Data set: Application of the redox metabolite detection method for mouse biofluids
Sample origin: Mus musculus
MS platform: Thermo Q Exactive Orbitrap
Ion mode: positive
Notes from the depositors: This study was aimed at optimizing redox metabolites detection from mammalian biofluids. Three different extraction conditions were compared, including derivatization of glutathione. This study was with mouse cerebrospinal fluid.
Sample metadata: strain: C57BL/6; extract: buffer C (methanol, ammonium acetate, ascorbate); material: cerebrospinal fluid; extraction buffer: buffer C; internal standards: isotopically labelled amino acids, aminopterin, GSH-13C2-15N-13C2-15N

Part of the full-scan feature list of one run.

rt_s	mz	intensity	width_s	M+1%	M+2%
986	187.945	1.3e4	15	-	-
988	476.198	2.1e4	104	-	-
988	175.132	1.3e4	18	-	-
989	685.201	3.2e4	186	-	-
989	156.150	2.0e4	57	-	-
989	305.251	2.0e4	56	-	-
989	212.986	1.6e4	33	-	-
989	221.138	1.5e4	38	-	-
991	125.038	2.7e4	20	-	-
991	686.200	2.6e4	97	-	-
991	200.201	1.3e4	11	-	-
992	453.902	2.1e4	62	-	-
992	760.218	2.1e4	8	-	-
992	376.900	2.0e4	15	-	-
992	96.081	1.8e4	20	-	-
992	116.071	1.7e4	136	-	-
992	211.133	1.5e4	11	-	-
992	166.064	1.5e4	36	-	-
992	197.117	1.5e4	17	-	-
992	217.180	1.4e4	24	-	-
994	144.102	1.8e4	59	-	-
994	157.028	1.4e4	35	-	-
994	438.378	1.2e4	12	-	-
995	189.148	2.6e4	199	-	-
995	91.054	1.9e4	62	-	-
995	116.016	1.8e4	29	-	-
995	340.882	1.6e4	17	-	-
997	158.118	2.6e4	24	-	-
997	211.952	1.7e4	20	-	-
997	250.891	1.2e4	6	-	-
998	212.164	1.9e4	208	-	-
998	292.908	1.5e4	24	-	-
998	137.132	1.4e4	15	-	-
998	314.146	1.4e4	39	-	-
1000	128.071	2.4e4	248	-	-
1000	154.123	1.4e4	12	-	-
1000	374.856	1.3e4	14	-	-
1001	168.138	2.0e4	154	-	-
1001	221.074	1.9e4	11	-	-
1001	124.076	1.8e4	26	-	-
